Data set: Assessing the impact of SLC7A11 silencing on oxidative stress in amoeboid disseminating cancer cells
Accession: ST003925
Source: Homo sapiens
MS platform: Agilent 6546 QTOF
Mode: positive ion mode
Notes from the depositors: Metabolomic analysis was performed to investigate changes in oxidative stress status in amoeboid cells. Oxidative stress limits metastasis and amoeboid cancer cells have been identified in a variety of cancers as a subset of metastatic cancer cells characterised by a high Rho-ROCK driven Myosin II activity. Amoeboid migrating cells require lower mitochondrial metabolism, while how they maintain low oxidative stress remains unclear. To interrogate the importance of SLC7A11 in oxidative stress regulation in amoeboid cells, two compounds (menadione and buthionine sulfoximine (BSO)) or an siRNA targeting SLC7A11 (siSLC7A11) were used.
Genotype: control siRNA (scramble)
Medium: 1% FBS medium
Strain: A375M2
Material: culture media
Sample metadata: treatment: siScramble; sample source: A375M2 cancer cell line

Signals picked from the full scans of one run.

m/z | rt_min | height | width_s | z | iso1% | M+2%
410.816 | 1.92 | 1.1e4 | 68 | - | - | -
418.877 | 1.92 | 9.9e3 | 78 | - | - | -
200.928 | 1.92 | 8.6e3 | 73 | - | - | -
610.805 | 1.93 | 1.6e4 | 77 | - | - | -
962.731 | 1.95 | 6.1e3 | 12 | - | - | -
182.926 | 2.00 | 6.3e3 | 91 | - | - | -
632.786 | 2.02 | 9.5e3 | 61 | - | - | -
824.713 | 2.05 | 5.8e3 | 62 | - | - | -
396.885 | 2.07 | 1.0e4 | 6 | - | - | -
802.730 | 2.08 | 9.0e3 | 71 | - | - | -
278.905 | 2.08 | 7.1e3 | 61 | - | - | -
218.938 | 2.10 | 1.6e4 | 77 | - | - | -
626.769 | 2.18 | 1.1e4 | 63 | - | - | -
239.966 | 2.20 | 1.2e4 | 77 | - | - | -
230.889 | 2.20 | 1.2e4 | 52 | - | - | -
406.852 | 2.20 | 1.1e4 | 67 | - | - | -
824.720 | 2.20 | 5.6e3 | 10 | - | - | -
197.923 | 2.22 | 7.6e3 | 44 | - | - | -
212.879 | 2.25 | 9.0e3 | 62 | - | - | -
198.961 | 2.27 | 6.5e3 | 32 | - | - | -
552.857 | 2.27 | 5.9e3 | 8 | - | - | -
202.923 | 2.28 | 1.6e4 | 86 | - | - | -
396.885 | 2.30 | 1.0e4 | 21 | - | - | -
242.916 | 2.30 | 7.8e3 | 48 | - | - | -
550.876 | 2.30 | 6.8e3 | 4 | - | - | -
218.888 | 2.37 | 1.2e4 | 56 | - | - | -
246.933 | 2.38 | 1.1e4 | 64 | - | - | -
440.859 | 2.38 | 6.7e3 | 46 | - | - | -
786.772 | 2.42 | 6.1e3 | 6 | - | - | -
434.843 | 2.45 | 1.9e4 | 60 | - | - | -
236.909 | 2.45 | 6.2e3 | 14 | - | - | -
802.739 | 2.47 | 5.9e3 | 10 | - | - | -
456.825 | 2.55 | 1.0e4 | 46 | - | - | -
648.751 | 2.57 | 7.2e3 | 48 | - | - | -
444.798 | 2.58 | 7.8e3 | 55 | - | - | -
776.243 | 2.60 | 1.4e4 | 7 | 1 | 33 | -
414.839 | 2.60 | 9.1e3 | 78 | - | - | -
158.080 | 2.60 | 7.7e3 | 21 | - | - | -
407.186 | 2.62 | 2.3e4 | 22 | 1 | 17 | -
307.651 | 2.62 | 6.6e3 | 7 | - | - | -
439.212 | 2.63 | 2.6e4 | 7 | 1 | 27 | -
614.295 | 2.63 | 2.3e4 | 6 | 1 | 31 | 9
300.644 | 2.63 | 1.2e4 | 9 | 2 | 39 | -
374.916 | 2.63 | 9.1e3 | 8 | - | - | -
291.639 | 2.63 | 8.8e3 | 9 | 2 | 34 | -
258.880 | 2.67 | 7.6e3 | 38 | - | - | -
304.885 | 2.67 | 5.7e3 | 26 | - | - | -
450.809 | 2.68 | 1.4e4 | 41 | - | - | -
642.736 | 2.68 | 8.3e3 | 39 | - | - | -
394.839 | 2.68 | 7.1e3 | 6 | - | - | -
200.899 | 2.68 | 6.5e3 | 73 | - | - | -
664.714 | 2.68 | 6.3e3 | 10 | - | - | -
126.936 | 2.70 | 2.9e4 | 6 | - | - | -
109.942 | 2.70 | 2.6e4 | 5 | - | - | -
233.890 | 2.70 | 2.1e4 | 4 | - | - | -
224.885 | 2.70 | 2.0e4 | 4 | - | - | -
185.892 | 2.70 | 1.8e4 | 4 | - | - | -
100.963 | 2.70 | 1.4e4 | 14 | - | - | -
244.875 | 2.70 | 1.3e4 | 4 | - | - | -
216.897 | 2.70 | 1.3e4 | 4 | - | - | -
466.772 | 2.70 | 1.2e4 | 12 | - | - | -
320.849 | 2.70 | 1.1e4 | 6 | - | - | -
225.902 | 2.70 | 1.0e4 | 6 | - | - | -
177.903 | 2.70 | 6.3e3 | 6 | - | - | -
304.874 | 2.70 | 5.8e3 | 6 | - | - | -
145.909 | 2.72 | 2.4e4 | 6 | - | - | -
168.911 | 2.72 | 1.8e4 | 7 | - | - | -
340.844 | 2.72 | 1.5e4 | 10 | - | - | -
236.886 | 2.72 | 1.5e4 | 14 | - | - | -
512.778 | 2.72 | 1.3e4 | 6 | - | - | -
302.891 | 2.72 | 1.0e4 | 14 | - | - | -
280.858 | 2.72 | 8.6e3 | 7 | - | - | -
158.900 | 2.72 | 8.0e3 | 13 | - | - | -
496.800 | 2.72 | 8.0e3 | 14 | 1 | 28 | -
309.853 | 2.72 | 7.3e3 | 11 | - | - | -
263.849 | 2.72 | 7.2e3 | 6 | - | - | -
351.829 | 2.72 | 7.2e3 | 6 | - | - | -
393.806 | 2.72 | 6.8e3 | 4 | - | - | -
302.862 | 2.72 | 6.6e3 | 13 | - | - | -
173.888 | 2.72 | 6.3e3 | 7 | - | - | -
359.818 | 2.72 | 5.9e3 | 5 | - | - | -
342.835 | 2.72 | 5.8e3 | 5 | - | - | -
252.874 | 2.72 | 5.8e3 | 16 | - | - | -
255.860 | 2.72 | 5.7e3 | 8 | - | - | -
126.127 | 2.72 | 5.7e3 | 15 | - | - | -
202.899 | 2.73 | 2.6e4 | 12 | 2 | 20 | -
382.821 | 2.73 | 2.2e4 | 13 | - | - | -
275.866 | 2.73 | 1.8e4 | 9 | - | - | -
160.923 | 2.73 | 1.2e4 | 13 | - | - | -
336.816 | 2.73 | 1.1e4 | 9 | - | - | -
317.843 | 2.73 | 7.8e3 | 6 | - | - | -
271.837 | 2.73 | 6.3e3 | 5 | - | - | -
328.826 | 2.73 | 6.3e3 | 9 | - | - | -
374.832 | 2.73 | 5.9e3 | 7 | - | - | -
158.882 | 2.73 | 5.6e3 | 10 | - | - | -
210.887 | 2.75 | 2.9e4 | 10 | - | - | -
267.877 | 2.75 | 2.1e4 | 11 | 2 | 21 | -
332.856 | 2.75 | 1.4e4 | 14 | - | - | -
454.823 | 2.75 | 5.6e3 | 7 | - | - | -
450.796 | 2.77 | 1.4e4 | 12 | 1 | 28 | -
